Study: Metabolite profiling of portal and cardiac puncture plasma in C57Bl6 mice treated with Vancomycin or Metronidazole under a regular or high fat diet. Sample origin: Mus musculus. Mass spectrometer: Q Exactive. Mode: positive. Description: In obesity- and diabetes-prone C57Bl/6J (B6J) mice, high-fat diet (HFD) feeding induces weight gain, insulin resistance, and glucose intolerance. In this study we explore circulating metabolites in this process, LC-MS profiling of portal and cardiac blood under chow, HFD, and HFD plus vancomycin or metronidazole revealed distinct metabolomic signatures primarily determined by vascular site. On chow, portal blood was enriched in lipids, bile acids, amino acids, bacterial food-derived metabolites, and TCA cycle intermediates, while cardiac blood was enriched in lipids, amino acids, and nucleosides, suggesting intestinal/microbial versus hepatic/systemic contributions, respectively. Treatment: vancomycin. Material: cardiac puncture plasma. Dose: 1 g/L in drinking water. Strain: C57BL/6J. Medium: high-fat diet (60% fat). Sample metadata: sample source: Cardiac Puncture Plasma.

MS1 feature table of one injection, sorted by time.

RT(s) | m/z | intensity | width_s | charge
110 | 198.184 | 1.1e6 | 5 | -
110 | 208.168 | 9.4e5 | 4 | -
110 | 111.019 | 6.9e5 | 3 | -
110 | 283.150 | 6.4e5 | 4 | -
110 | 136.083 | 5.3e5 | 3 | -
110 | 191.142 | 3.8e5 | 3 | -
110 | 211.168 | 3.5e5 | 3 | -
110 | 90.014 | 3.1e5 | 2 | -
110 | 640.508 | 2.7e5 | 4 | -
110 | 160.123 | 2.7e5 | 9 | -
110 | 279.121 | 2.4e5 | 2 | -
110 | 218.116 | 2.4e5 | 5 | -
110 | 136.021 | 2.1e5 | 3 | -
110 | 461.271 | 2.9e6 | 4 | 1
110 | 313.198 | 2.0e6 | 7 | 1
110 | 209.152 | 9.2e5 | 3 | -
110 | 267.157 | 8.6e5 | 6 | -
110 | 209.176 | 5.7e5 | 2 | -
110 | 611.244 | 5.4e5 | 3 | 1
110 | 569.325 | 3.5e5 | 3 | -
110 | 83.084 | 3.2e5 | 2 | -
110 | 254.209 | 3.1e5 | 2 | -
110 | 300.186 | 2.7e5 | 5 | -
110 | 192.150 | 2.4e5 | 2 | -
110 | 494.292 | 2.4e5 | 4 | -
110 | 264.178 | 2.8e6 | 3 | 1
110 | 269.134 | 2.6e6 | 3 | -
110 | 373.183 | 1.1e6 | 3 | 1
110 | 211.132 | 9.7e5 | 6 | -
110 | 286.162 | 7.0e5 | 3 | -
110 | 547.344 | 6.0e5 | 3 | -
110 | 248.184 | 5.8e5 | 4 | -
110 | 515.318 | 4.5e5 | 3 | -
110 | 425.250 | 4.0e5 | 3 | -
110 | 132.530 | 3.7e5 | 3 | -
110 | 139.111 | 3.6e5 | 7 | -
110 | 173.132 | 3.5e5 | 3 | -
110 | 143.069 | 3.4e5 | 2 | -
110 | 413.175 | 2.7e5 | 4 | -
110 | 391.193 | 2.3e5 | 3 | -
111 | 78.802 | 7.9e5 | 3 | -
111 | 404.216 | 6.5e5 | 2 | -
111 | 480.277 | 6.3e5 | 3 | -
111 | 394.204 | 6.0e5 | 4 | -
111 | 279.157 | 4.4e5 | 3 | -
111 | 133.100 | 2.9e5 | 2 | -
111 | 282.168 | 2.8e5 | 3 | -
111 | 285.121 | 2.7e5 | 7 | -
111 | 231.157 | 1.7e6 | 3 | 1
111 | 529.334 | 1.1e6 | 3 | 1
111 | 388.192 | 1.1e6 | 3 | -
111 | 131.533 | 6.6e5 | 8 | -
111 | 288.178 | 5.9e5 | 5 | -
111 | 273.152 | 4.1e5 | 1 | -
111 | 265.141 | 3.1e5 | 3 | -
111 | 429.281 | 3.1e5 | 3 | -
111 | 125.059 | 2.9e5 | 1 | -
111 | 542.246 | 2.7e5 | 2 | -
111 | 389.167 | 2.2e5 | 4 | -
111 | 415.230 | 1.2e6 | 3 | -
111 | 331.209 | 6.9e5 | 4 | -
111 | 359.167 | 5.4e5 | 4 | -
111 | 179.105 | 4.8e5 | 5 | -
111 | 564.369 | 3.8e5 | 3 | -
111 | 420.219 | 3.5e5 | 3 | -
111 | 270.138 | 3.1e5 | 3 | -
111 | 272.147 | 2.4e5 | 6 | -
111 | 217.103 | 2.2e5 | 3 | -
111 | 478.194 | 1.4e6 | 3 | 1
111 | 299.183 | 1.2e6 | 8 | -
111 | 242.137 | 9.1e5 | 4 | -
111 | 157.121 | 4.6e5 | 5 | -
111 | 533.329 | 2.5e5 | 3 | -
111 | 299.136 | 2.5e5 | 3 | -
111 | 249.157 | 2.3e5 | 3 | -
111 | 101.059 | 2.2e5 | 10 | -
111 | 485.232 | 2.0e5 | 3 | -
111 | 73.264 | 1.9e5 | 2 | -
112 | 341.191 | 2.0e6 | 3 | 1
112 | 188.127 | 1.2e6 | 3 | -
112 | 197.116 | 9.8e5 | 6 | -
112 | 378.355 | 6.8e5 | 3 | -
112 | 317.193 | 5.6e5 | 2 | -
112 | 361.219 | 5.3e5 | 4 | -
112 | 129.054 | 4.1e5 | 2 | -
112 | 380.188 | 4.1e5 | 2 | -
112 | 237.183 | 2.7e5 | 4 | -
112 | 240.085 | 2.6e5 | 3 | -
112 | 176.070 | 2.6e5 | 2 | -
112 | 261.146 | 2.0e5 | 3 | -
112 | 234.132 | 2.0e5 | 2 | -
112 | 192.137 | 7.6e5 | 3 | -
112 | 255.120 | 3.8e5 | 5 | -
112 | 447.292 | 2.8e5 | 2 | -
112 | 482.194 | 2.2e5 | 3 | -
112 | 233.137 | 2.6e6 | 3 | 1
112 | 315.178 | 8.4e5 | 10 | 1
112 | 242.145 | 6.0e5 | 6 | -
112 | 151.111 | 3.2e5 | 3 | -
112 | 75.176 | 2.9e5 | 1 | -
112 | 391.266 | 2.7e5 | 3 | -
112 | 154.093 | 2.2e5 | 4 | -
112 | 501.302 | 1.4e6 | 3 | -
112 | 364.266 | 7.4e5 | 5 | 1
112 | 442.202 | 7.3e5 | 3 | 1
112 | 250.163 | 5.3e5 | 3 | -
112 | 345.151 | 3.7e5 | 3 | -
112 | 207.100 | 3.1e5 | 2 | -
112 | 223.975 | 2.2e5 | 2 | -
112 | 93.069 | 1.9e5 | 6 | -
112 | 212.135 | 1.8e5 | 2 | -
113 | 374.140 | 2.8e6 | 3 | 1
113 | 279.017 | 2.4e6 | 3 | -
113 | 364.339 | 1.2e6 | 2 | 1
113 | 304.209 | 1.0e6 | 3 | -
113 | 310.059 | 8.2e5 | 3 | -
113 | 347.313 | 4.3e5 | 3 | -
113 | 419.224 | 3.8e5 | 3 | -
113 | 541.295 | 3.6e5 | 2 | -
113 | 109.064 | 3.5e5 | 2 | -
113 | 111.043 | 3.2e5 | 5 | -
113 | 115.038 | 2.6e5 | 1 | -
113 | 265.998 | 2.3e5 | 2 | -
113 | 111.080 | 1.9e5 | 1 | -
113 | 256.116 | 1.1e6 | 3 | -
113 | 316.135 | 1.1e6 | 5 | -
113 | 190.106 | 9.6e5 | 2 | -
113 | 199.132 | 9.4e5 | 5 | -
113 | 350.323 | 8.0e5 | 3 | 1
113 | 191.163 | 6.9e5 | 2 | -
113 | 487.287 | 6.9e5 | 3 | -
113 | 536.340 | 5.4e5 | 3 | -
113 | 483.292 | 5.4e5 | 3 | -
113 | 354.333 | 4.1e5 | 3 | -
113 | 295.012 | 4.1e5 | 2 | -
113 | 333.188 | 3.9e5 | 4 | -
113 | 251.126 | 3.7e5 | 6 | -
113 | 163.074 | 3.7e5 | 7 | -
113 | 205.121 | 3.3e5 | 2 | -
113 | 237.990 | 2.8e5 | 3 | -
113 | 505.297 | 2.5e5 | 2 | -
113 | 452.245 | 2.1e5 | 3 | -
113 | 343.149 | 2.1e5 | 2 | -
113 | 141.054 | 2.0e6 | 4 | -
113 | 113.059 | 1.5e6 | 4 | -
113 | 155.106 | 1.1e6 | 14 | -
113 | 244.153 | 1.0e6 | 4 | -
113 | 239.126 | 9.3e5 | 9 | -
113 | 325.115 | 9.0e5 | 6 | -
113 | 519.313 | 5.7e5 | 3 | -
113 | 282.028 | 5.6e5 | 3 | -
113 | 71.794 | 5.4e5 | 2 | -
113 | 502.306 | 4.2e5 | 3 | -
113 | 415.265 | 4.2e5 | 3 | -
113 | 455.260 | 4.1e5 | 2 | -
113 | 333.297 | 3.7e5 | 3 | -
113 | 476.282 | 3.1e5 | 2 | -
113 | 440.309 | 2.8e5 | 2 | -
113 | 272.184 | 2.6e5 | 3 | -
113 | 332.240 | 2.0e5 | 2 | -
113 | 267.111 | 1.8e5 | 2 | -
113 | 137.095 | 9.3e5 | 8 | -
113 | 149.059 | 5.7e5 | 6 | -
113 | 237.110 | 5.4e5 | 3 | -
113 | 251.162 | 5.1e5 | 5 | -
113 | 165.090 | 5.0e5 | 5 | -
113 | 181.085 | 4.3e5 | 4 | -
113 | 214.106 | 3.0e5 | 4 | -
113 | 217.142 | 2.5e5 | 2 | -
113 | 196.125 | 2.3e5 | 2 | -
113 | 403.146 | 2.0e5 | 2 | -
113 | 219.100 | 1.9e5 | 2 | -
114 | 285.167 | 2.6e6 | 3 | 1
114 | 158.153 | 2.0e6 | 2 | -
114 | 261.204 | 9.3e5 | 2 | -
114 | 249.204 | 9.1e5 | 2 | -
114 | 352.318 | 7.6e5 | 3 | 1
114 | 220.059 | 7.2e5 | 2 | -
114 | 267.119 | 7.2e5 | 2 | -
114 | 431.203 | 5.8e5 | 3 | -
114 | 224.090 | 5.5e5 | 3 | -
114 | 121.064 | 5.4e5 | 3 | -
114 | 71.085 | 4.9e5 | 2 | -
114 | 258.205 | 4.8e5 | 4 | -
114 | 344.276 | 2.7e5 | 2 | -
114 | 95.048 | 2.6e5 | 5 | -
114 | 254.145 | 2.2e5 | 7 | -
114 | 70.010 | 2.0e5 | 2 | -
114 | 336.308 | 2.0e6 | 2 | 1
114 | 295.149 | 1.5e6 | 2 | -
114 | 225.111 | 1.5e6 | 5 | -
114 | 361.173 | 1.2e6 | 2 | 1
114 | 319.282 | 1.0e6 | 2 | 1
114 | 358.145 | 8.9e5 | 3 | -
114 | 473.271 | 8.2e5 | 3 | 1
114 | 127.111 | 7.6e5 | 3 | -
114 | 243.194 | 7.0e5 | 4 | -
114 | 226.106 | 3.6e5 | 5 | -
114 | 385.182 | 3.0e5 | 3 | -
114 | 343.126 | 2.0e5 | 3 | -
114 | 130.060 | 2.0e5 | 1 | -
114 | 318.225 | 2.3e6 | 2 | 1
114 | 232.153 | 2.2e6 | 2 | -
114 | 209.077 | 2.1e6 | 2 | -
114 | 445.240 | 8.3e5 | 3 | -
114 | 346.165 | 8.0e5 | 2 | 1
114 | 431.224 | 7.1e5 | 3 | -
114 | 401.250 | 6.9e5 | 3 | -
114 | 387.235 | 6.7e5 | 2 | -
114 | 100.075 | 6.4e5 | 3 | -
114 | 413.214 | 6.3e5 | 2 | -
114 | 427.229 | 6.1e5 | 3 | -
114 | 393.162 | 5.5e5 | 1 | -
114 | 387.199 | 5.2e5 | 3 | -
114 | 260.147 | 5.1e5 | 8 | -
114 | 301.162 | 4.1e5 | 6 | -
114 | 647.152 | 3.9e5 | 4 | -
114 | 118.085 | 3.9e5 | 1 | -
114 | 399.198 | 3.6e5 | 3 | -
114 | 235.131 | 3.6e5 | 1 | -
114 | 433.276 | 3.4e5 | 2 | -
114 | 419.260 | 3.4e5 | 2 | -
114 | 448.230 | 3.3e5 | 2 | -
114 | 249.147 | 2.9e5 | 2 | -
114 | 405.245 | 2.4e5 | 2 | -
114 | 448.250 | 2.3e5 | 2 | -
115 | 95.085 | 2.0e6 | 2 | -
115 | 237.147 | 1.5e6 | 2 | -
115 | 105.069 | 1.3e6 | 3 | -
115 | 81.069 | 1.2e6 | 3 | -
115 | 118.064 | 1.1e6 | 4 | -
115 | 257.137 | 1.1e6 | 4 | -
115 | 133.064 | 9.1e5 | 2 | -
115 | 459.256 | 8.7e5 | 4 | -
115 | 233.173 | 7.3e5 | 2 | -
115 | 359.203 | 7.1e5 | 3 | -
115 | 345.188 | 5.9e5 | 2 | -
115 | 258.168 | 5.3e5 | 2 | -
115 | 297.203 | 4.7e5 | 3 | -
115 | 211.095 | 4.0e5 | 4 | -
115 | 274.163 | 3.6e5 | 10 | -
115 | 371.121 | 3.5e5 | 2 | -
115 | 403.193 | 2.5e5 | 2 | -
115 | 640.495 | 2.4e5 | 4 | -
115 | 270.204 | 2.3e5 | 2 | -
115 | 255.111 | 2.9e6 | 2 | -
115 | 432.182 | 2.6e6 | 2 | 1
115 | 283.188 | 1.4e6 | 3 | 1
115 | 248.147 | 1.2e6 | 3 | -
115 | 125.059 | 1.0e6 | 2 | -
115 | 441.245 | 7.6e5 | 4 | -
115 | 394.350 | 7.5e5 | 3 | -
115 | 166.085 | 6.4e5 | 3 | -
115 | 336.323 | 6.3e5 | 1 | -
115 | 247.189 | 6.1e5 | 2 | -
115 | 373.219 | 5.7e5 | 2 | -
115 | 79.054 | 4.8e5 | 3 | -
115 | 261.158 | 4.7e5 | 2 | -
115 | 422.381 | 4.5e5 | 2 | -
115 | 386.140 | 4.4e5 | 3 | -
115 | 97.064 | 4.3e5 | 2 | -
115 | 191.105 | 4.1e5 | 3 | -
115 | 299.146 | 4.0e5 | 8 | -
115 | 210.111 | 4.0e5 | 2 | -
115 | 221.054 | 2.4e5 | 2 | -
115 | 101.023 | 2.3e5 | 3 | -
115 | 269.173 | 1.6e6 | 5 | 1
115 | 139.074 | 1.1e6 | 4 | -
115 | 177.090 | 8.8e5 | 5 | -
115 | 185.116 | 6.1e5 | 4 | -
115 | 219.121 | 5.5e5 | 4 | -
115 | 731.521 | 5.1e5 | 1 | -
115 | 215.163 | 3.4e5 | 3 | -
115 | 111.080 | 2.4e5 | 2 | -
115 | 317.156 | 2.4e5 | 2 | -
115 | 330.261 | 2.3e5 | 1 | -
115 | 160.123 | 2.2e5 | 5 | -
115 | 155.069 | 2.5e6 | 6 | 1
115 | 256.160 | 2.1e6 | 3 | -
115 | 137.059 | 1.8e6 | 3 | -
115 | 195.101 | 1.2e6 | 5 | -
115 | 313.160 | 1.1e6 | 3 | -
115 | 294.189 | 1.1e6 | 2 | -
115 | 253.141 | 9.5e5 | 9 | -
115 | 211.168 | 9.1e5 | 2 | -
115 | 738.527 | 8.8e5 | 3 | 1
115 | 209.116 | 8.4e5 | 7 | -
115 | 408.365 | 7.5e5 | 2 | 1
115 | 462.264 | 7.0e5 | 3 | -
115 | 193.158 | 5.8e5 | 2 | -
115 | 127.075 | 5.7e5 | 3 | -
115 | 256.225 | 5.5e5 | 2 | -
115 | 303.178 | 5.4e5 | 4 | -
115 | 149.095 | 4.3e5 | 4 | -
115 | 331.172 | 2.6e5 | 3 | -
115 | 313.116 | 2.5e5 | 2 | -
115 | 183.137 | 2.4e5 | 2 | -
116 | 615.427 | 2.8e6 | 2 | 1
116 | 402.085 | 2.2e6 | 2 | 1
116 | 289.162 | 1.8e6 | 2 | 1
116 | 755.553 | 1.8e6 | 2 | 1
116 | 153.090 | 1.7e6 | 8 | -
116 | 389.151 | 1.4e6 | 2 | 1
116 | 234.132 | 1.4e6 | 3 | -
116 | 559.170 | 1.2e6 | 3 | 1
116 | 700.565 | 1.2e6 | 2 | 1
116 | 183.101 | 9.8e5 | 7 | -
116 | 784.658 | 9.2e5 | 2 | 1
116 | 280.173 | 8.7e5 | 2 | -
116 | 424.360 | 7.0e5 | 2 | -
116 | 438.375 | 6.6e5 | 2 | 1
116 | 708.445 | 6.4e5 | 2 | 1
116 | 198.075 | 5.8e5 | 2 | -
116 | 306.188 | 5.2e5 | 2 | -
116 | 377.168 | 4.2e5 | 2 | -
116 | 782.640 | 4.1e5 | 2 | -
116 | 716.560 | 3.5e5 | 1 | -
116 | 359.121 | 3.5e5 | 2 | -
116 | 756.626 | 3.5e5 | 2 | 1
116 | 358.109 | 3.3e5 | 2 | -
116 | 783.584 | 3.2e5 | 2 | -
116 | 249.131 | 3.2e5 | 2 | -
116 | 285.130 | 3.1e5 | 2 | -
116 | 682.555 | 3.1e5 | 2 | -
116 | 183.077 | 3.0e5 | 2 | -
116 | 363.308 | 3.0e5 | 2 | -
116 | 526.428 | 2.9e5 | 2 | -
116 | 784.587 | 2.7e5 | 3 | -
116 | 540.231 | 2.6e5 | 2 | -
116 | 195.137 | 2.6e5 | 4 | -
116 | 363.152 | 2.5e5 | 2 | -
116 | 200.091 | 2.4e5 | 2 | -
116 | 360.161 | 2.2e5 | 2 | -
116 | 167.046 | 2.2e5 | 2 | -
116 | 229.178 | 2.1e5 | 3 | -
116 | 766.556 | 2.1e5 | 2 | -
116 | 102.709 | 2.1e5 | 2 | -
116 | 718.575 | 2.0e5 | 1 | -
116 | 121.100 | 2.0e5 | 6 | -
116 | 229.105 | 1.9e5 | 4 | -
116 | 405.126 | 1.9e5 | 2 | -
116 | 395.353 | 1.7e5 | 2 | -
116 | 301.116 | 2.5e6 | 3 | 1
116 | 333.142 | 2.3e6 | 2 | 1
116 | 243.121 | 2.0e6 | 5 | 1
116 | 76.272 | 1.8e6 | 2 | -
116 | 244.189 | 1.8e6 | 2 | 1
116 | 253.118 | 1.7e6 | 2 | 1
116 | 263.147 | 1.6e6 | 3 | 1
116 | 76.271 | 1.1e6 | 2 | -
116 | 668.453 | 1.0e6 | 2 | 1
116 | 380.334 | 9.0e5 | 2 | 1
116 | 167.069 | 7.2e5 | 7 | -
116 | 242.210 | 7.0e5 | 2 | -
116 | 342.064 | 6.8e5 | 2 | -
116 | 302.230 | 5.6e5 | 2 | -
116 | 452.391 | 4.6e5 | 2 | -
116 | 482.402 | 4.6e5 | 2 | -
116 | 261.131 | 4.3e5 | 5 | -
116 | 326.303 | 4.1e5 | 2 | -
116 | 205.106 | 3.8e5 | 2 | -
116 | 152.070 | 3.7e5 | 5 | -
116 | 347.157 | 3.5e5 | 2 | -
116 | 472.224 | 3.4e5 | 1 | -
116 | 734.570 | 3.4e5 | 1 | -
116 | 300.287 | 3.3e5 | 2 | -
116 | 468.386 | 3.3e5 | 2 | -
116 | 216.158 | 3.2e5 | 3 | -
116 | 511.346 | 3.0e5 | 2 | -
116 | 175.147 | 2.8e5 | 2 | -
116 | 496.417 | 2.8e5 | 2 | -
116 | 107.070 | 2.6e5 | 5 | -
116 | 279.091 | 2.5e5 | 2 | -
116 | 377.323 | 2.4e5 | 1 | -
116 | 278.158 | 2.2e5 | 3 | -
116 | 335.219 | 2.1e5 | 2 | -
116 | 316.246 | 1.9e5 | 2 | -
116 | 179.142 | 1.7e5 | 2 | -
116 | 214.179 | 2.9e6 | 2 | 1
116 | 163.132 | 2.0e6 | 4 | -
116 | 181.025 | 1.4e6 | 3 | -
116 | 361.136 | 1.3e6 | 2 | 1
116 | 198.051 | 1.1e6 | 3 | -
116 | 173.116 | 9.9e5 | 6 | -
116 | 172.169 | 4.9e5 | 2 | -
116 | 344.093 | 4.7e5 | 2 | -
116 | 154.085 | 4.0e5 | 3 | -
116 | 212.090 | 3.9e5 | 4 | -
116 | 345.142 | 3.9e5 | 3 | -
116 | 216.194 | 3.9e5 | 2 | -
116 | 370.058 | 3.7e5 | 2 | -
116 | 328.318 | 3.3e5 | 2 | -
116 | 331.209 | 3.1e5 | 3 | -
116 | 132.101 | 2.8e5 | 6 | -
116 | 346.145 | 2.8e5 | 2 | -
116 | 190.143 | 2.6e5 | 3 | -
116 | 466.407 | 2.4e5 | 2 | -
116 | 201.147 | 2.3e5 | 2 | -
116 | 219.157 | 2.0e5 | 2 | -
116 | 169.121 | 1.8e5 | 4 | -
